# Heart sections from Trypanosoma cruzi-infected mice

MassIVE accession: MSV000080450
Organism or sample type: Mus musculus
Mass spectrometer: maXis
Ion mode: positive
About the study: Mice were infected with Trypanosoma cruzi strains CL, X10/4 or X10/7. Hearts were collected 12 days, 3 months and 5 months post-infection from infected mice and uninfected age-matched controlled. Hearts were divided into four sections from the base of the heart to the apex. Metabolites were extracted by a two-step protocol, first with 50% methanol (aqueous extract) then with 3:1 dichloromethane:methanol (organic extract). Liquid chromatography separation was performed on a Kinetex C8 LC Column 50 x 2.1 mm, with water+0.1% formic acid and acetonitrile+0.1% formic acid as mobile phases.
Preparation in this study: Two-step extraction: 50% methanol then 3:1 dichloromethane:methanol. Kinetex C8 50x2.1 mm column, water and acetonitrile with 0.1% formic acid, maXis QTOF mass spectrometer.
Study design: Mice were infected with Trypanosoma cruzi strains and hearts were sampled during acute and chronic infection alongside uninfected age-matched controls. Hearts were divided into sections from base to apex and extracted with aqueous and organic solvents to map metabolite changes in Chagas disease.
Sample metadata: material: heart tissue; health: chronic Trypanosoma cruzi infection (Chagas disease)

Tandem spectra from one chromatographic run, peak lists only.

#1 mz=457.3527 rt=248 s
- 81.0370|267
- 81.0753|427
- 86.0985|381
- 91.0551|1182
- 116.0539|229
- 118.9785|244
- 121.1043|282
- 126.0240|229
- 146.9840|473
- 161.0624|374
- 169.0813|328
- 201.1611|275
- 227.0737|244
- 243.1640|237
- 266.0817|229
- 293.0964|259
- 295.3114|290
- 313.1619|259
- 340.2619|229
- 454.3348|290
- 454.3862|313
- 457.3528|10000

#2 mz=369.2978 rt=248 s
- 81.0718|852
- 83.0900|938
- 91.0530|938
- 110.0717|1278
- 124.0873|739
- 147.0665|1051
- 158.1057|852
- 160.0967|1051
- 165.0671|1051
- 173.1340|795
- 182.9859|994
- 190.1112|994
- 191.0007|1023
- 195.1034|994
- 278.0310|767
- 283.2720|852
- 292.2181|1080
- 303.1990|767
- 323.7703|1051
- 324.3318|1449
- 349.2428|938
- 369.2977|10000

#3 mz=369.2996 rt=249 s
- 91.0571|1198
- 95.0867|682
- 98.9849|744
- 106.0711|764
- 129.9927|620
- 135.0813|558
- 145.0165|764
- 149.1353|579
- 161.0976|517
- 166.9806|517
- 184.0684|682
- 184.9654|517
- 198.0704|723
- 268.2797|682
- 283.2624|496
- 324.3304|496
- 325.3247|454
- 350.2405|558
- 367.2110|640
- 369.2980|10000

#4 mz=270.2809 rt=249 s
- 85.1031|1163
- 131.0072|1442
- 137.0458|8789
- 138.0346|1302
- 138.0539|1581
- 142.0749|1349
- 144.1369|977
- 146.9447|1070
- 147.0774|790
- 151.9872|1209
- 153.1028|1488
- 172.0164|1024
- 187.9856|1442
- 270.2833|10000

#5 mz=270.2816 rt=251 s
- 81.0735|2346
- 91.0570|1500
- 118.9835|1077
- 121.1016|1461
- 125.0946|1270
- 131.0600|1230
- 135.0358|1384
- 137.0449|10000
- 212.1548|1192
- 215.0894|1038
- 217.8855|538
- 251.2099|1230
- 254.2434|692
- 270.2840|8193

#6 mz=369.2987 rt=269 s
- 81.0722|5459
- 86.0969|1271
- 91.0570|3054
- 96.0930|1000
- 101.9954|1027
- 105.0722|1541
- 121.1047|1135
- 123.1149|1351
- 124.0597|946
- 131.0867|1919
- 137.1348|1189
- 145.1032|1378
- 146.1072|1757
- 157.1057|1541
- 159.0991|1027
- 184.0738|1757
- 214.1746|1027
- 352.3545|1810
- 367.1839|973
- 367.2513|1027
- 367.3512|1514
- 369.2986|10000

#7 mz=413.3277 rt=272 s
- 81.0697|598
- 86.0995|562
- 91.0541|1388
- 93.0763|668
- 113.0022|598
- 119.0870|510
- 134.0746|721
- 140.0309|598
- 148.9906|510
- 169.0568|580
- 173.1275|598
- 183.1205|809
- 191.1850|598
- 193.0226|562
- 229.0855|562
- 245.1125|545
- 251.1499|685
- 307.2629|510
- 312.2990|685
- 355.9980|562
- 361.2757|580
- 413.3265|10000

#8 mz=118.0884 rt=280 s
- 76.9350|734
- 94.9460|1196
- 118.0894|10000

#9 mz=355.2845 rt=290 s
- 85.1028|1562
- 86.0985|2544
- 92.0563|1339
- 93.0380|1517
- 95.0868|2722
- 125.0137|2053
- 125.0795|2411
- 129.0691|1384
- 141.0575|1250
- 145.1043|1473
- 152.1464|1473
- 177.0751|1697
- 183.1008|1339
- 184.0770|2544
- 200.2415|1875
- 223.1177|1339
- 260.1106|1295
- 268.9801|1608
- 324.3217|1652
- 336.3260|2769
- 338.3557|1964
- 355.2816|10000

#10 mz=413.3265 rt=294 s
- 83.0734|937
- 91.0543|1218
- 95.0876|2061
- 134.0721|867
- 147.1190|398
- 159.0589|937
- 163.9709|750
- 166.0850|820
- 184.8838|398
- 199.2012|820
- 211.0688|867
- 301.0721|586
- 338.1686|1218
- 395.3038|562
- 410.3605|1100
- 411.3107|1499
- 411.3551|586
- 413.3246|10000

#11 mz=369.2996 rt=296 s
- 79.0559|932
- 81.0720|1780
- 85.0304|1130
- 91.0571|480
- 106.0771|1102
- 118.9814|649
- 120.0881|791
- 143.9841|932
- 151.0775|508
- 159.1122|1554
- 162.1314|932
- 169.9869|876
- 171.1040|508
- 212.0561|1017
- 215.1842|1215
- 216.1975|763
- 221.2361|904
- 235.1229|649
- 270.0676|565
- 284.2741|1243
- 352.3910|904
- 369.2973|10000

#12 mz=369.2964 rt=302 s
- 83.0890|1031
- 91.9696|1531
- 95.0490|1000
- 106.0744|1125
- 115.0577|719
- 121.0736|1282
- 123.1183|1031
- 129.0678|1000
- 133.1059|750
- 145.0958|750
- 159.1202|719
- 161.1382|781
- 170.9980|781
- 212.0373|781
- 215.1884|1063
- 225.1380|1312
- 247.2378|812
- 249.0821|1063
- 303.1475|812
- 327.3141|750
- 367.1751|750
- 369.2984|10000

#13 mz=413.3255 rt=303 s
- 81.0744|946
- 85.0283|844
- 91.0608|1279
- 93.0378|1049
- 116.0734|921
- 119.0825|1943
- 121.0441|742
- 121.9509|946
- 167.0551|716
- 181.0860|895
- 201.9324|946
- 217.1104|1074
- 275.2752|767
- 315.1649|742
- 328.8754|1355
- 329.1353|972
- 375.9343|1023
- 395.2958|767
- 411.3074|1177
- 411.3574|946
- 411.4811|767
- 413.3273|10000

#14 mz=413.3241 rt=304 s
- 91.0556|1582
- 107.0536|661
- 121.1100|574
- 125.0011|696
- 127.0756|574
- 156.1387|731
- 184.0780|591
- 188.1374|435
- 190.1179|522
- 198.1281|452
- 200.1497|905
- 202.1589|452
- 240.2281|522
- 310.3076|539
- 311.3104|487
- 323.0613|487
- 364.1794|400
- 395.2654|400
- 411.3142|922
- 411.3710|504
- 411.4540|365
- 413.3238|10000

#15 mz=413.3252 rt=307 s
- 85.0960|488
- 91.0542|569
- 95.0872|434
- 97.0678|555
- 105.0686|434
- 119.0854|488
- 125.0081|474
- 125.0897|393
- 156.1037|366
- 184.0748|393
- 185.8938|406
- 208.0936|637
- 217.2045|406
- 239.1243|366
- 282.1386|488
- 311.2932|610
- 312.2740|393
- 397.3625|488
- 411.2708|826
- 411.3106|379
- 411.4055|583
- 413.3257|10000

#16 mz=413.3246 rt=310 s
- 81.0715|557
- 117.0393|522
- 117.0715|591
- 118.0140|487
- 119.9893|574
- 131.0070|539
- 140.0701|609
- 153.0031|609
- 159.1205|522
- 161.1205|539
- 167.0849|522
- 224.1492|539
- 243.0625|539
- 247.1685|905
- 272.2421|539
- 288.0913|557
- 310.3070|574
- 340.1297|922
- 407.2573|922
- 410.3663|870
- 411.3098|1600
- 413.3242|10000

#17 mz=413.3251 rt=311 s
- 91.0556|616
- 109.1040|799
- 119.0508|582
- 119.0898|533
- 121.0916|466
- 135.1044|566
- 146.0988|533
- 151.1489|549
- 154.1311|582
- 190.9659|782
- 226.0527|616
- 229.1461|482
- 241.1320|533
- 259.1355|533
- 264.9886|466
- 293.0549|549
- 299.1605|582
- 325.1460|632
- 411.1939|1132
- 411.3144|765
- 411.4345|466
- 413.3266|10000

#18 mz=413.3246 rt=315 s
- 85.0294|1121
- 91.0572|2064
- 92.0580|783
- 105.0455|694
- 123.1160|534
- 129.0489|587
- 152.9694|676
- 157.0008|534
- 160.1180|587
- 170.9988|712
- 194.1004|694
- 201.0650|712
- 229.0714|534
- 229.1532|801
- 231.1998|1121
- 253.2028|587
- 294.7867|676
- 299.1494|534
- 410.3861|854
- 411.3105|1512
- 411.3653|1743
- 413.3247|10000

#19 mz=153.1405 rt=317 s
- 83.0661|1071
- 84.0557|1322
- 92.9506|857
- 96.0828|1929
- 115.9658|964
- 153.1397|10000

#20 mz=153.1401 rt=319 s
- 77.0062|1031
- 92.9504|947
- 95.0641|1031
- 96.0794|975
- 109.0529|752
- 110.0745|529
- 111.0768|1031
- 128.0468|919
- 128.9253|780
- 130.9971|1170
- 134.0800|668
- 137.1022|641
- 153.1418|10000

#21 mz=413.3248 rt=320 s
- 85.0343|545
- 89.0815|516
- 91.0584|344
- 108.0901|545
- 109.0803|531
- 117.0573|588
- 119.0887|588
- 147.1190|459
- 175.1301|473
- 176.1069|531
- 214.1025|459
- 227.0844|430
- 267.1369|416
- 274.0091|560
- 299.1651|402
- 327.1513|373
- 342.2264|617
- 344.3386|402
- 354.3502|473
- 411.3075|1406
- 411.3590|760
- 413.3256|10000

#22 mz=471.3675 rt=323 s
- 81.0726|422
- 91.0580|2205
- 94.9478|558
- 104.9540|490
- 113.0014|1021
- 137.0421|490
- 149.0613|517
- 150.0714|490
- 164.0237|463
- 202.1209|544
- 203.8970|517
- 251.0512|463
- 268.2949|490
- 295.2436|463
- 296.3020|463
- 318.0224|504
- 411.2825|517
- 468.3658|1238
- 468.4403|449
- 469.2608|476
- 469.3804|1824
- 471.3665|10000

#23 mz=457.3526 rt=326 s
- 81.0756|707
- 86.0576|641
- 91.0567|2729
- 105.0452|888
- 106.0759|905
- 114.0083|641
- 122.0744|609
- 129.0615|691
- 158.0000|641
- 161.0605|724
- 172.0173|789
- 197.0324|757
- 202.1619|576
- 215.1819|576
- 228.0016|658
- 230.9398|641
- 272.2619|576
- 293.0732|625
- 310.3171|641
- 392.3798|691
- 455.3341|2812
- 457.3530|10000

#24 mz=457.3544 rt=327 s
- 91.0563|6104
- 117.0583|630
- 119.0844|519
- 127.1159|538
- 133.0932|575
- 155.0121|575
- 175.1311|557
- 185.1219|594
- 245.1372|965
- 261.1360|575
- 264.2098|705
- 267.0847|538
- 308.2419|538
- 310.3179|501
- 312.1837|594
- 328.2101|519
- 358.3502|594
- 428.3469|501
- 454.3533|557
- 455.3336|2467
- 455.3700|2245
- 457.3534|10000

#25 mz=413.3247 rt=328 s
- 80.0581|608
- 91.0547|1002
- 94.9913|394
- 105.0514|680
- 115.0801|608
- 129.0504|501
- 135.0560|501
- 135.0789|537
- 144.0862|483
- 169.9902|859
- 173.0138|662
- 223.1291|608
- 235.1389|483
- 240.2705|501
- 256.2044|608
- 306.1852|537
- 311.3197|573
- 339.0914|555
- 343.0757|483
- 371.2313|555
- 411.3189|1127
- 413.3236|10000

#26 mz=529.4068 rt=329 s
- 83.0889|343
- 85.1013|218
- 86.1046|299
- 89.0617|268
- 91.0567|674
- 102.0922|212
- 112.9977|212
- 156.1384|212
- 176.9906|225
- 178.1508|237
- 197.0178|268
- 313.2441|237
- 319.2620|299
- 357.2104|293
- 423.3601|218
- 468.0312|212
- 470.8576|218
- 487.4218|225
- 526.4263|312
- 527.3589|237
- 527.4396|424
- 529.4086|10000

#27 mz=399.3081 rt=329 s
- 86.1077|859
- 91.0540|1932
- 93.0784|1227
- 96.0848|951
- 105.0710|920
- 107.0887|1043
- 109.1006|2852
- 116.0761|1074
- 119.0867|1718
- 126.1337|1381
- 131.0215|1196
- 134.0719|1227
- 157.0900|1074
- 176.1484|828
- 222.1331|828
- 283.1891|1595
- 311.3015|3066
- 312.3105|981
- 397.2933|1565
- 397.3255|2944
- 397.3736|1013
- 399.3103|10000

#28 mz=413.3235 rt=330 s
- 88.0789|842
- 91.0572|3547
- 93.0727|621
- 100.0489|601
- 113.0049|1062
- 135.0755|621
- 149.0456|641
- 161.1280|942
- 183.1738|621
- 186.1365|581
- 190.1615|882
- 197.0556|681
- 202.1823|621
- 229.2660|782
- 265.9559|762
- 353.3209|641
- 358.3584|762
- 370.3356|662
- 372.1982|782
- 411.3368|1583
- 411.4753|762
- 413.3217|10000

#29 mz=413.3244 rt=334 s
- 79.0605|526
- 81.0740|896
- 91.0560|2446
- 119.0876|370
- 123.1193|583
- 124.0921|469
- 128.0635|441
- 133.0884|427
- 147.1207|569
- 161.1202|413
- 178.0194|427
- 212.0773|455
- 231.1936|370
- 240.1032|484
- 300.2795|484
- 309.8405|654
- 310.3123|455
- 352.3484|469
- 370.3614|384
- 395.3384|384
- 411.3458|598
- 413.3256|10000

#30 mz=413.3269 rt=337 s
- 85.0275|530
- 86.0272|606
- 91.0555|3826
- 92.0606|1345
- 95.0909|530
- 109.1038|606
- 112.9967|587
- 158.0977|511
- 160.1175|606
- 162.1326|795
- 193.1811|833
- 193.2031|739
- 199.0367|663
- 325.3038|587
- 343.1774|511
- 352.3571|493
- 389.1963|644
- 399.2808|549
- 411.1936|625
- 411.3115|1989
- 411.3474|1439
- 413.3229|10000

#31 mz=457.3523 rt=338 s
- 91.0572|4194
- 92.9501|636
- 98.0692|676
- 123.1157|735
- 128.9891|616
- 131.0867|596
- 152.9975|616
- 159.1207|756
- 163.1417|895
- 166.0041|656
- 172.9738|696
- 188.1446|596
- 189.0029|656
- 199.2102|616
- 204.1805|795
- 304.9647|656
- 399.6525|596
- 453.3263|616
- 454.4443|1432
- 455.3672|4673
- 455.4430|1213
- 457.3518|10000

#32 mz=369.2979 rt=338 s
- 79.0577|902
- 91.0562|773
- 93.0719|1546
- 95.0887|464
- 102.0925|799
- 105.0743|953
- 109.0591|773
- 116.9674|850
- 130.1634|696
- 130.8905|1211
- 161.1340|721
- 244.9021|490
- 257.9673|850
- 260.2346|1288
- 283.2612|618
- 312.2955|773
- 340.2098|799
- 356.1716|592
- 364.8461|490
- 367.2207|1340
- 367.3412|721
- 369.2978|10000

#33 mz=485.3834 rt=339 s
- 81.0327|271
- 81.0717|288
- 84.0910|373
- 91.0548|1611
- 92.0594|432
- 95.0873|348
- 97.0745|339
- 147.1091|314
- 151.0202|331
- 176.0566|297
- 188.1433|305
- 199.7806|797
- 215.1309|534
- 227.0888|288
- 235.1064|280
- 250.1415|288
- 298.2308|322
- 402.2595|450
- 466.3625|314
- 482.3479|348
- 483.3755|1018
- 485.3839|10000

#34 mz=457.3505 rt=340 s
- 84.0457|357
- 91.0560|4272
- 109.1055|640
- 118.9824|345
- 132.9908|382
- 162.1007|394
- 191.1844|456
- 193.1213|345
- 205.2013|382
- 226.0519|345
- 226.2017|357
- 247.1433|419
- 315.1212|370
- 330.2155|357
- 341.2993|357
- 367.2193|542
- 411.2797|394
- 440.4263|406
- 454.4480|961
- 455.3305|1724
- 455.3693|1774
- 457.3503|10000

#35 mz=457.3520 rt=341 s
- 80.0624|516
- 83.0531|473
- 91.0577|3530
- 93.0293|473
- 95.0545|688
- 95.0874|603
- 119.0884|603
- 124.0882|560
- 134.0384|631
- 158.0994|459
- 161.1126|459
- 173.1216|516
- 189.1475|674
- 204.1756|473
- 218.0840|603
- 277.2709|674
- 363.1862|516
- 375.3541|660
- 436.4003|488
- 455.3353|2913
- 455.3691|4419
- 457.3513|10000

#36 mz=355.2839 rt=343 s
- 77.0080|1729
- 83.0882|1559
- 97.0679|1390
- 98.9845|1051
- 108.0931|916
- 183.1013|1458
- 187.1292|1051
- 191.0889|1390
- 197.0943|916
- 230.1348|983
- 247.0182|1220
- 277.1706|814
- 313.2917|847
- 317.1767|1051
- 326.1793|407
- 353.3133|916
- 353.3607|1254
- 355.2809|10000

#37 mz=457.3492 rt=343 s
- 83.0549|597
- 83.0890|504
- 86.0945|438
- 91.0564|4668
- 92.0592|517
- 103.0383|478
- 114.0778|438
- 134.0980|530
- 138.1335|424
- 155.1095|610
- 199.1734|464
- 214.1582|491
- 270.1322|530
- 414.1031|424
- 420.1557|424
- 422.3790|530
- 454.4333|451
- 455.0945|424
- 455.3405|2307
- 455.3685|3938
- 455.4417|464
- 457.3513|10000

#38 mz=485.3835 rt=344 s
- 91.0556|1003
- 92.0625|249
- 95.0879|275
- 107.0656|204
- 108.0955|211
- 120.9816|256
- 134.0957|211
- 147.1049|236
- 192.1017|217
- 206.9807|204
- 272.2467|249
- 300.2776|204
- 313.2790|211
- 341.3116|224
- 386.2332|236
- 438.3425|204
- 444.3324|307
- 482.3785|703
- 482.4919|230
- 483.3765|479
- 483.4835|287
- 485.3817|10000

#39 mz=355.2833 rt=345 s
- 83.0601|1357
- 96.0578|714
- 96.0921|1107
- 107.0844|1500
- 117.0695|1107
- 123.0800|1143
- 123.1211|1465
- 145.0990|1107
- 200.1450|1608
- 296.3304|1500
- 312.3214|893
- 324.3170|393
- 328.2283|1608
- 347.2122|1107
- 355.2829|10000

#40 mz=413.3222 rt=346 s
- 79.0563|475
- 91.0578|2500
- 95.0636|347
- 95.0892|336
- 100.0767|347
- 113.0018|590
- 119.0921|417
- 120.0886|602
- 132.0807|463
- 155.9879|359
- 167.1067|336
- 173.1015|324
- 184.1136|347
- 232.2075|347
- 258.1363|451
- 269.1517|370
- 309.2823|440
- 408.1069|370
- 410.3865|347
- 411.3112|2141
- 411.3806|613
- 413.3233|10000

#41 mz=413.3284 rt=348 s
- 91.0561|2092
- 92.0623|956
- 95.0645|493
- 95.0898|433
- 121.0637|448
- 130.0521|643
- 140.1441|448
- 144.0912|433
- 148.0063|523
- 155.0044|478
- 160.1178|553
- 163.0838|463
- 165.0563|598
- 188.1466|433
- 231.0870|613
- 242.2614|538
- 272.1711|598
- 274.0977|493
- 377.3021|463
- 411.3068|822
- 411.3506|1002
- 413.3229|10000

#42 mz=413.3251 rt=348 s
- 75.0585|656
- 88.0764|414
- 91.0568|3423
- 103.0539|428
- 111.0841|499
- 115.0045|485
- 132.1067|414
- 135.1051|499
- 137.0106|471
- 208.1034|485
- 256.2062|485
- 273.1094|414
- 283.1654|428
- 296.3327|471
- 297.2786|514
- 368.2569|428
- 385.3698|556
- 411.2672|471
- 411.3140|2283
- 411.3450|1683
- 411.4739|499
- 413.3256|10000

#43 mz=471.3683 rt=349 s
- 79.0572|477
- 81.0709|589
- 91.0566|1444
- 96.0906|519
- 113.0007|954
- 137.0113|814
- 159.0047|477
- 161.1133|519
- 181.1251|463
- 200.1381|547
- 264.1752|477
- 269.3114|561
- 311.1718|491
- 327.1967|603
- 363.0062|659
- 375.2079|505
- 426.4001|701
- 468.3759|1318
- 468.5372|561
- 469.3542|1024
- 469.3883|2412
- 471.3688|10000

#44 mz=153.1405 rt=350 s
- 82.0545|519
- 83.0617|673
- 84.0576|596
- 110.0744|654
- 115.9660|635
- 124.0902|615
- 125.0776|635
- 125.0984|942
- 134.0758|789
- 135.0561|807
- 153.1410|10000

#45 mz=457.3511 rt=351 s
- 75.0476|508
- 81.0735|632
- 91.0560|1896
- 92.0576|694
- 95.0879|793
- 108.0936|458
- 141.0738|545
- 147.1054|520
- 149.1320|471
- 153.0070|471
- 179.0867|520
- 188.9897|508
- 189.1680|471
- 217.0112|545
- 229.1630|508
- 285.2439|458
- 313.2805|768
- 453.2832|595
- 455.3339|2800
- 455.3680|2727
- 455.4441|843
- 457.3502|10000

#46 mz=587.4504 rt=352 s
- 89.0633|216
- 91.0572|2312
- 93.0698|220
- 99.0867|192
- 131.0905|305
- 148.0780|192
- 175.0944|197
- 184.0754|258
- 199.1391|202
- 234.9477|216
- 245.8711|206
- 377.3055|206
- 418.3669|216
- 434.2684|216
- 583.8994|244
- 584.4207|530
- 584.5120|239
- 584.8879|206
- 585.3606|263
- 585.4088|774
- 585.4620|277
- 587.4532|10000

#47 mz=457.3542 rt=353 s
- 91.0572|2788
- 115.9676|350
- 125.0957|270
- 134.0995|270
- 137.0741|340
- 188.1103|260
- 188.1471|270
- 215.1202|270
- 227.2299|310
- 245.1400|380
- 257.1358|340
- 268.3021|250
- 319.2370|370
- 329.1371|290
- 354.2714|359
- 453.0560|420
- 454.3427|439
- 454.4925|359
- 455.1769|300
- 455.3389|1559
- 455.3767|2307
- 457.3530|10000

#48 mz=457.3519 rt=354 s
- 79.0578|410
- 83.0818|410
- 91.0577|4844
- 116.9681|438
- 146.1006|438
- 155.0229|451
- 158.1131|438
- 159.0280|465
- 163.1359|479
- 212.1674|410
- 227.2034|397
- 234.0540|657
- 243.0039|424
- 261.1322|985
- 288.2815|410
- 326.1895|506
- 436.3937|465
- 454.4243|547
- 455.3398|3406
- 455.3762|2612
- 455.4557|848
- 457.3523|10000

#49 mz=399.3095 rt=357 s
- 91.0582|370
- 93.0743|446
- 95.0462|471
- 100.0811|522
- 132.0911|535
- 145.1029|395
- 198.1113|624
- 268.2977|408
- 296.2924|649
- 299.2078|408
- 311.2978|2191
- 321.1316|459
- 324.2647|408
- 327.2893|471
- 338.3575|497
- 340.3464|892
- 351.2943|446
- 357.1401|471
- 379.3231|573
- 381.3617|459
- 397.3276|3413
- 399.3115|10000

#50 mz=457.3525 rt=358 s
- 90.0663|396
- 91.0560|2832
- 92.0606|406
- 93.0597|415
- 95.0877|415
- 106.0713|464
- 107.0885|377
- 111.1246|377
- 153.0580|309
- 161.1154|319
- 163.1581|357
- 186.0931|357
- 254.2538|444
- 259.9956|357
- 263.1588|309
- 327.1827|309
- 443.2739|357
- 454.4611|483
- 455.3322|1498
- 455.3683|1710
- 455.4462|599
- 457.3508|10000

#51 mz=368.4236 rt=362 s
- 81.0704|825
- 91.0542|1780
- 95.0852|564
- 109.1070|666
- 115.0557|362
- 119.0853|449
- 120.0838|376
- 124.9910|536
- 126.0304|289
- 135.1218|593
- 139.1021|347
- 148.0767|478
- 150.1243|420
- 161.1322|289
- 201.0956|420
- 211.9316|318
- 271.1101|579
- 294.1313|275
- 324.3289|608
- 366.3231|984
- 366.4127|463
- 368.4251|10000

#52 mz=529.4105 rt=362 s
- 77.0079|605
- 81.0738|404
- 88.0439|378
- 91.0570|2002
- 95.0915|269
- 97.0665|395
- 109.1071|463
- 149.1130|269
- 170.0927|286
- 173.0861|320
- 215.1989|303
- 247.1216|278
- 296.1681|278
- 341.3037|547
- 359.1408|395
- 360.3695|286
- 509.4283|311
- 526.3688|505
- 527.3508|1144
- 527.3904|1589
- 527.4354|706
- 529.4073|10000

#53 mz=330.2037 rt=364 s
- 83.0641|3801
- 91.0561|1570
- 99.0791|1447
- 107.0642|1198
- 109.1067|1405
- 117.9799|992
- 121.0766|950
- 124.0874|10000
- 146.0691|992
- 148.0868|1364
- 165.1145|4255
- 189.1176|992
- 207.1288|2231
- 230.1424|2727
- 248.8986|1074
- 253.9056|1116
- 263.1279|1322
- 312.3311|950

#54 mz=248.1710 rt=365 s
- 83.0615|1096
- 87.0188|357
- 107.0645|961
- 124.0889|10000
- 124.8288|160
- 125.0937|1010
- 126.1244|160
- 146.1546|468
- 148.0899|2365
- 165.1186|1207
- 172.0272|246
- 205.1068|345

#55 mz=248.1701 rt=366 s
- 79.0533|215
- 83.0653|1544
- 107.0617|2280
- 108.0492|467
- 111.0414|485
- 114.0682|826
- 124.0895|10000
- 148.0891|1759
- 149.0896|575
- 165.1164|1705

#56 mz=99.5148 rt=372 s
- 74.9373|1146
- 87.9997|1177
- 92.9551|1641
- 97.0115|10000

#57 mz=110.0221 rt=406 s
- 85.9564|286
- 86.0164|813
- 86.9513|602
- 87.0071|5239
- 88.0040|617
- 90.9054|286
- 90.9527|663
- 94.0112|542
- 94.0426|648
- 95.0155|1054
- 95.9766|346
- 96.0120|10000
- 100.0281|497
- 104.0176|422
- 105.0152|1115
- 106.0155|542

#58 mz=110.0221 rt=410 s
- 87.0061|5640
- 90.9497|3193
- 92.9489|486
- 95.0159|567
- 96.0112|10000
- 98.0082|502
- 99.9484|1183
- 105.0162|4231

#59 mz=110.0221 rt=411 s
- 84.0038|314
- 84.0176|424
- 86.0082|560
- 86.9442|287
- 87.0064|8770
- 87.0719|191
- 90.9509|847
- 95.9907|547
- 96.0120|10000
- 97.0134|505
- 105.0145|410
- 106.0952|464
- 107.8933|164

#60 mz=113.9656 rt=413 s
- 74.9359|142
- 89.9430|246
- 90.9494|10000
- 91.9527|380
- 97.9956|268
- 100.9455|2520
- 101.9433|216
- 108.9600|3499
- 113.9663|380

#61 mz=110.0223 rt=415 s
- 78.0028|547
- 82.9974|300
- 86.0088|586
- 87.0060|4961
- 88.9534|521
- 90.9051|208
- 90.9489|651
- 95.0141|417
- 96.0117|10000
- 96.0809|495
- 97.0119|2045
- 97.8700|508
- 99.9492|2174
- 101.9558|300
- 106.9655|391

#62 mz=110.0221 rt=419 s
- 78.0011|873
- 87.0061|9922
- 90.9489|1243
- 95.0114|900
- 96.0122|10000
- 96.1280|397
- 97.8656|1164
- 98.0074|767
- 98.9514|741
- 99.9488|820
- 100.9495|1323
- 101.9512|900
- 105.0157|3862
